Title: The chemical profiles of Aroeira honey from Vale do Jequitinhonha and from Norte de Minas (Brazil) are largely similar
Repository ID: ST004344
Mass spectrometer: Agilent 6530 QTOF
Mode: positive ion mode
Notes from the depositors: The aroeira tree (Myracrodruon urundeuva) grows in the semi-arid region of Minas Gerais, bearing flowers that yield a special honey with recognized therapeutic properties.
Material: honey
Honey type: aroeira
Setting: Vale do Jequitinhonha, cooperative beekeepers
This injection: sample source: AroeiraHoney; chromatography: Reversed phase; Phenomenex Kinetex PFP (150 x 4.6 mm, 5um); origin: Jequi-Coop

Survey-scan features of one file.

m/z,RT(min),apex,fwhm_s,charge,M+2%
323.110,10.62,1.0e3,6,-,-
273.182,10.62,9.7e2,5,-,-
189.052,10.63,2.4e3,5,-,-
235.045,10.63,2.3e3,5,-,-
256.968,10.63,1.2e3,4,-,-
348.089,10.63,1.1e3,10,-,-
170.996,10.63,1.1e3,7,-,-
382.144,10.63,1.0e3,4,-,-
237.038,10.63,1.0e3,5,-,-
355.103,10.63,3.9e3,3,1,28
167.069,10.63,2.3e3,5,-,-
363.122,10.63,2.1e3,4,-,-
186.043,10.63,2.1e3,3,-,-
177.021,10.63,1.9e3,2,-,-
460.275,10.63,1.7e3,4,-,-
388.132,10.63,1.7e3,8,-,-
407.059,10.63,1.4e3,3,-,-
265.024,10.63,1.3e3,16,-,-
133.099,10.63,1.3e3,9,-,-
150.092,10.63,1.2e3,6,-,-
371.078,10.63,1.2e3,3,-,-
391.079,10.63,1.0e3,3,-,-
302.994,10.63,9.9e2,5,-,-
443.247,10.63,9.8e2,6,-,-
369.062,10.63,9.4e2,7,-,-
240.993,10.64,1.6e3,3,-,-
266.995,10.64,1.5e3,4,-,-
123.116,10.64,1.4e3,15,-,-
417.083,10.64,1.4e3,4,-,-
517.225,10.64,1.2e3,7,-,-
280.094,10.64,1.2e3,5,-,-
449.791,10.64,1.1e3,19,-,-
371.128,10.65,1.7e3,8,-,-
261.124,10.65,1.6e3,18,-,-
327.144,10.65,1.3e3,2,-,-
225.017,10.65,1.3e3,5,-,-
407.138,10.65,1.1e3,4,-,-
179.143,10.66,3.2e3,22,-,-
345.151,10.66,2.9e3,9,-,-
393.300,10.66,1.5e3,5,-,-
175.118,10.66,1.0e3,4,-,-
367.066,10.67,1.8e3,18,-,-
356.176,10.67,1.7e3,7,-,-
116.930,10.67,1.3e3,6,-,-
261.046,10.67,1.0e3,4,-,-
345.154,10.68,2.3e3,6,-,-
267.112,10.68,2.0e3,8,-,-
244.943,10.68,2.2e3,6,-,-
161.060,10.68,1.6e3,7,-,-
135.044,10.69,2.9e3,7,-,-
119.049,10.70,1.5e3,6,-,-
547.200,10.70,1.4e3,23,-,-
110.070,10.70,1.2e3,31,-,-
285.124,10.70,9.7e2,4,-,-
255.087,10.70,9.7e2,6,-,-
391.284,10.70,9.7e2,13,-,-
151.074,10.71,3.5e3,5,-,-
369.151,10.71,3.4e3,6,-,-
455.182,10.71,2.9e3,6,1,-
333.004,10.71,1.7e3,6,-,-
220.096,10.71,1.3e3,4,-,-
190.049,10.71,1.3e3,4,-,-
268.064,10.71,1.2e3,3,-,-
564.356,10.71,1.2e3,5,-,-
292.988,10.71,1.2e3,4,-,-
111.089,10.71,1.2e3,7,-,-
365.108,10.71,1.1e3,4,-,-
351.133,10.71,1.1e3,10,-,-
547.331,10.71,1.1e3,4,-,-
263.115,10.71,1.0e3,8,-,-
352.099,10.71,9.9e2,8,-,-
431.102,10.72,3.7e3,3,1,-
223.005,10.72,3.4e3,5,-,-
219.060,10.72,3.0e3,5,-,-
265.055,10.72,3.0e3,4,-,-
123.080,10.72,1.9e3,8,-,-
103.054,10.72,1.4e3,6,-,-
118.041,10.72,1.3e3,6,-,-
379.097,10.72,1.2e3,2,-,-
365.103,10.72,1.2e3,8,-,-
401.177,10.72,1.1e3,5,-,-
213.048,10.72,1.0e3,3,-,-
144.101,10.72,1.0e3,8,-,-
281.034,10.73,3.6e3,4,-,-
105.070,10.73,2.3e3,19,-,-
179.069,10.73,2.3e3,12,-,-
134.072,10.73,2.2e3,4,-,-
135.080,10.73,1.8e3,6,-,-
201.123,10.73,1.5e3,17,-,-
303.016,10.73,1.1e3,3,-,-
107.049,10.73,1.1e3,10,-,-
943.992,10.73,1.0e3,42,-,-
348.121,10.73,9.6e2,5,-,-
148.076,10.74,1.1e3,6,-,-
350.107,10.74,1.0e3,5,-,-
189.064,10.74,1.6e3,5,-,-
387.160,10.74,1.5e3,6,-,-
211.028,10.74,1.0e3,7,-,-
223.060,10.74,1.0e3,4,-,-
353.302,10.74,9.4e2,10,-,-
335.100,10.75,2.6e3,28,-,-
241.105,10.75,1.3e3,4,-,-
176.070,10.76,1.8e3,5,-,-
313.173,10.76,1.1e3,5,-,-
583.292,10.76,9.9e2,3,-,-
118.065,10.77,3.3e3,6,-,-
158.060,10.77,3.1e3,4,-,-
223.095,10.77,2.0e3,7,-,-
280.096,10.77,1.4e3,4,-,-
100.958,10.77,1.1e3,5,-,-
373.181,10.77,1.1e3,7,-,-
145.074,10.77,1.0e3,13,-,-
363.131,10.78,2.6e3,4,-,-
371.127,10.78,1.7e3,3,-,-
303.145,10.78,1.4e3,20,-,-
361.148,10.78,1.2e3,2,-,-
382.149,10.78,1.1e3,12,-,-
165.054,10.79,3.1e3,9,-,-
346.130,10.79,1.9e3,7,-,-
295.189,10.79,1.6e3,6,-,-
109.028,10.79,1.4e3,6,-,-
201.121,10.79,1.1e3,5,-,-
127.073,10.79,1.1e3,11,-,-
214.017,10.79,9.8e2,3,-,-
347.203,10.79,2.7e3,15,-,-
346.127,10.79,2.3e3,7,-,-
285.129,10.79,1.6e3,3,-,-
271.151,10.79,1.1e3,5,-,-
409.177,10.79,9.6e2,8,-,-
265.103,10.80,1.4e3,12,-,-
150.090,10.81,2.9e3,6,-,-
137.096,10.81,2.2e3,14,-,-
414.271,10.81,1.2e3,28,-,-
399.143,10.81,1.0e3,13,-,-
163.073,10.81,9.6e2,6,-,-
112.005,10.81,9.6e2,6,-,-
139.074,10.82,2.2e3,7,-,-
122.130,10.82,1.3e3,5,-,-
195.139,10.82,1.2e3,5,-,-
128.143,10.82,9.3e2,12,-,-
153.138,10.82,9.2e2,11,-,-
163.112,10.83,2.1e3,5,-,-
125.096,10.83,1.2e3,6,-,-
291.110,10.83,1.2e3,5,-,-
348.124,10.83,1.0e3,6,-,-
135.078,10.83,1.0e3,3,-,-
159.085,10.83,9.3e2,15,-,-
177.126,10.84,2.3e3,5,-,-
135.116,10.84,2.2e3,5,-,-
271.115,10.84,2.2e3,8,-,-
187.111,10.84,1.8e3,4,-,-
307.085,10.84,1.8e3,4,-,-
308.086,10.84,1.3e3,8,-,-
339.142,10.84,1.1e3,8,-,-
111.081,10.84,3.7e3,4,-,-
267.114,10.84,2.6e3,21,-,-
209.115,10.84,1.9e3,5,-,-
315.156,10.84,1.8e3,5,-,-
317.120,10.84,1.4e3,3,-,-
181.120,10.84,1.3e3,6,-,-
121.098,10.84,1.3e3,5,-,-
327.139,10.85,1.9e3,5,-,-
400.218,10.85,1.5e3,4,-,-
244.126,10.85,1.3e3,14,-,-
341.149,10.85,1.0e3,12,-,-
144.099,10.85,1.0e3,6,-,-
213.042,10.86,1.2e3,9,-,-
348.085,10.86,1.2e3,6,-,-
273.179,10.86,9.7e2,6,-,-
149.060,10.87,2.0e3,3,-,-
109.101,10.87,1.9e3,12,-,-
401.117,10.87,1.6e3,9,-,-
363.112,10.87,1.4e3,8,-,-
111.044,10.87,1.2e3,31,-,-
331.138,10.87,1.2e3,6,-,-
127.039,10.87,1.1e3,5,-,-
361.150,10.87,1.1e3,7,-,-
132.101,10.87,9.7e2,14,-,-
372.219,10.88,1.1e3,5,-,-
204.889,10.88,1.0e3,5,-,-
407.132,10.88,9.7e2,12,-,-
365.117,10.89,2.5e3,3,-,-
325.212,10.89,1.2e3,6,-,-
345.154,10.90,2.7e3,11,-,-
175.007,10.90,2.0e3,5,-,-
439.185,10.90,1.4e3,8,-,-
352.211,10.90,1.2e3,4,-,-
391.284,10.90,1.2e3,6,-,-
149.095,10.90,1.1e3,5,-,-
253.103,10.90,2.1e3,2,-,-
175.005,10.90,1.8e3,5,-,-
275.136,10.90,1.5e3,4,-,-
441.802,10.90,1.3e3,48,-,-
167.107,10.90,1.3e3,6,-,-
321.131,10.90,1.1e3,6,-,-
257.073,10.90,1.0e3,4,-,-
158.995,10.90,9.4e2,4,-,-
355.174,10.91,1.6e3,8,-,-
549.214,10.91,9.5e2,4,-,-
241.103,10.92,1.6e3,4,-,-
363.168,10.92,1.3e3,7,-,-
127.075,10.92,1.2e3,9,-,-
245.078,10.92,1.2e3,14,-,-
120.953,10.92,1.1e3,17,-,-
253.106,10.93,1.6e3,4,-,-
504.299,10.93,1.3e3,5,-,-
116.932,10.93,1.2e3,4,-,-
317.116,10.93,1.0e3,7,-,-
121.101,10.94,1.4e3,4,-,-
330.171,10.94,9.2e2,12,-,-
387.160,10.95,3.0e3,8,-,-
369.153,10.95,2.8e3,5,-,-
327.144,10.95,2.5e3,8,-,-
318.165,10.95,2.2e3,5,-,-
309.129,10.95,1.6e3,4,-,-
401.177,10.95,1.5e3,5,-,-
331.107,10.95,1.3e3,9,-,-
261.131,10.95,1.3e3,6,-,-
167.104,10.95,1.3e3,2,-,-
477.822,10.95,1.2e3,23,-,-
257.098,10.95,1.1e3,12,-,-
219.101,10.95,1.1e3,4,-,-
134.892,10.95,9.3e2,30,-,-
326.151,10.95,1.2e3,5,-,-
344.137,10.95,9.7e2,4,-,-
273.170,10.96,3.2e3,5,-,-
365.106,10.96,2.0e3,8,-,-
150.127,10.96,1.5e3,9,-,-
389.150,10.96,1.5e3,5,-,-
326.146,10.96,1.4e3,5,-,-
203.105,10.96,1.1e3,4,-,-
473.826,10.96,1.0e3,21,-,-
167.069,10.96,9.9e2,6,-,-
319.085,10.97,3.1e3,4,-,-
279.158,10.97,1.4e3,14,-,-
147.081,10.97,1.1e3,18,-,-
227.105,10.97,9.7e2,3,-,-
215.125,10.97,9.5e2,7,-,-
263.127,10.98,2.9e3,4,-,-
315.157,10.98,2.0e3,17,-,-
345.146,10.98,1.5e3,3,-,-
135.080,10.98,1.4e3,8,-,-
123.115,10.98,1.4e3,5,-,-
501.185,10.98,1.1e3,9,-,-
350.099,10.98,9.9e2,4,-,-
241.070,10.98,9.9e2,7,-,-
129.102,10.99,2.0e3,59,-,-
325.105,10.99,1.9e3,4,-,-
289.124,10.99,1.1e3,5,-,-
167.031,10.99,1.0e3,4,-,-
337.112,10.99,9.3e2,3,-,-
110.071,11.00,1.4e3,7,-,-
369.058,11.00,1.2e3,5,-,-
223.067,11.00,1.1e3,8,-,-
153.091,11.00,9.4e2,12,-,-
295.187,11.01,2.9e3,5,-,-
475.325,11.01,1.8e3,4,-,-
201.121,11.01,1.2e3,6,-,-
109.027,11.01,1.2e3,6,-,-
361.149,11.01,1.0e3,6,-,-
313.176,11.01,9.4e2,15,-,-
321.130,11.01,3.4e3,5,1,-
333.154,11.01,2.7e3,5,-,-
187.086,11.01,1.9e3,6,-,-
121.098,11.01,1.1e3,5,-,-
309.124,11.01,9.4e2,6,-,-
152.055,11.01,9.3e2,4,-,-
247.130,11.02,2.3e3,4,-,-
112.955,11.02,1.6e3,12,-,-
109.073,11.02,1.5e3,18,-,-
348.087,11.02,1.3e3,13,-,-
159.081,11.02,1.1e3,15,-,-
153.139,11.02,9.5e2,4,-,-
355.175,11.04,1.4e3,4,-,-
185.071,11.05,1.4e3,5,-,-
516.214,11.05,1.1e3,3,-,-
289.129,11.05,1.1e3,4,-,-
369.067,11.05,9.8e2,5,-,-
124.989,11.05,9.7e2,5,-,-
111.010,11.05,9.6e2,9,-,-
376.131,11.05,9.5e2,3,-,-
234.149,11.05,9.4e2,7,-,-
245.089,11.06,2.1e3,6,-,-
227.118,11.06,1.9e3,7,-,-
209.111,11.06,1.8e3,6,-,-
347.200,11.06,1.3e3,5,-,-
194.117,11.06,1.0e3,9,-,-
109.029,11.06,1.0e3,4,-,-
323.141,11.06,2.2e3,5,-,-
287.147,11.06,1.8e3,19,-,-
137.964,11.06,1.2e3,39,-,-
363.110,11.06,1.1e3,18,-,-
324.142,11.06,1.0e3,4,-,-
179.143,11.07,1.5e3,24,-,-
132.101,11.07,1.0e3,12,-,-
167.033,11.07,1.0e3,6,-,-
179.071,11.07,9.9e2,11,-,-
122.131,11.08,1.3e3,9,-,-
307.110,11.08,1.2e3,7,-,-
186.148,11.09,1.6e3,38,-,-
228.064,11.09,1.6e3,4,-,-
309.129,11.09,1.4e3,8,-,-
369.063,11.09,1.3e3,8,-,-
229.141,11.09,1.2e3,6,-,-
213.044,11.09,1.2e3,2,-,-
345.152,11.10,3.8e3,6,-,-
110.975,11.10,2.5e3,15,-,-
387.096,11.10,1.9e3,4,-,-
401.114,11.10,1.7e3,8,-,-
403.130,11.10,1.4e3,5,-,-
345.155,11.11,2.9e3,7,-,-
333.154,11.11,2.6e3,6,-,-
186.118,11.11,1.5e3,7,-,-
353.300,11.11,1.1e3,9,-,-
155.106,11.11,9.5e2,9,-,-
232.135,11.11,3.9e3,3,-,-
365.112,11.11,2.5e3,7,-,-
137.096,11.11,1.4e3,11,-,-
261.128,11.11,1.4e3,4,-,-
116.930,11.11,1.3e3,16,-,-
203.080,11.11,1.1e3,5,-,-
133.064,11.11,1.1e3,12,-,-
245.138,11.11,1.0e3,5,-,-
268.064,11.11,1.0e3,16,-,-
299.102,11.11,9.7e2,11,-,-
247.087,11.12,2.0e3,8,-,-
327.143,11.12,1.8e3,5,-,-
201.081,11.12,1.5e3,7,-,-
303.144,11.12,1.2e3,6,-,-
407.129,11.13,1.8e3,5,-,-
217.050,11.13,1.6e3,8,-,-
111.091,11.13,1.3e3,17,-,-
308.088,11.13,1.2e3,7,-,-
109.027,11.13,1.1e3,10,-,-
285.132,11.14,2.3e3,4,-,-
231.107,11.14,1.5e3,4,-,-
201.078,11.14,1.3e3,7,-,-
143.060,11.14,1.2e3,7,-,-
299.108,11.14,1.1e3,9,-,-
234.148,11.14,1.0e3,13,-,-
149.094,11.14,9.9e2,7,-,-
251.124,11.14,9.5e2,4,-,-
344.149,11.15,1.6e3,10,-,-
201.124,11.15,1.5e3,13,-,-
271.113,11.15,1.2e3,12,-,-
162.056,11.15,1.1e3,7,-,-
657.367,11.16,2.9e3,4,1,-
179.141,11.16,1.6e3,4,-,-
150.127,11.16,1.3e3,8,-,-
160.077,11.16,1.3e3,18,-,-
317.115,11.16,1.1e3,9,-,-
340.177,11.17,2.8e3,5,2,-
151.112,11.17,1.8e3,7,-,-
444.242,11.17,1.5e3,4,1,-
120.045,11.17,1.5e3,6,-,-
148.038,11.17,1.3e3,4,-,-
415.128,11.17,1.0e3,8,-,-
683.326,11.17,3.6e3,3,1,18
362.217,11.17,2.0e3,5,-,-
198.126,11.17,1.4e3,12,-,-
401.175,11.17,1.4e3,4,-,-
348.163,11.17,1.3e3,5,-,-
217.105,11.17,1.1e3,7,-,-
382.145,11.17,1.0e3,8,-,-
123.116,11.18,1.9e3,10,-,-
201.123,11.18,1.3e3,21,-,-
133.101,11.18,1.2e3,7,-,-
127.073,11.18,1.2e3,13,-,-
269.132,11.18,1.1e3,12,-,-
133.050,11.18,9.8e2,11,-,-
251.089,11.19,2.2e3,7,-,-
153.091,11.19,1.5e3,7,-,-
445.175,11.19,1.4e3,3,-,-
268.067,11.19,1.3e3,6,-,-
248.092,11.19,1.3e3,4,-,-
303.147,11.19,1.2e3,4,-,-
134.893,11.19,1.2e3,4,-,-
331.175,11.19,1.1e3,7,-,-
517.222,11.19,1.0e3,5,-,-
516.214,11.19,1.0e3,6,-,-
325.113,11.19,9.6e2,7,-,-
371.167,11.20,3.4e3,8,-,-
109.074,11.20,2.0e3,3,-,-
179.070,11.20,1.1e3,4,-,-
237.110,11.20,1.0e3,4,-,-
122.054,11.20,9.8e2,12,-,-
149.114,11.20,9.2e2,16,-,-
501.187,11.21,3.5e3,6,1,-
305.066,11.21,2.3e3,4,-,-
182.190,11.21,1.4e3,9,-,-
150.112,11.21,1.0e3,4,-,-
321.125,11.21,1.0e3,3,-,-
122.132,11.22,1.2e3,5,-,-
165.091,11.22,2.0e3,8,-,-
111.087,11.22,1.1e3,6,-,-
483.174,11.22,1.1e3,6,-,-
160.991,11.23,2.4e3,8,-,-
111.044,11.23,1.4e3,17,-,-
315.154,11.23,1.4e3,3,-,-
313.168,11.23,1.3e3,10,-,-
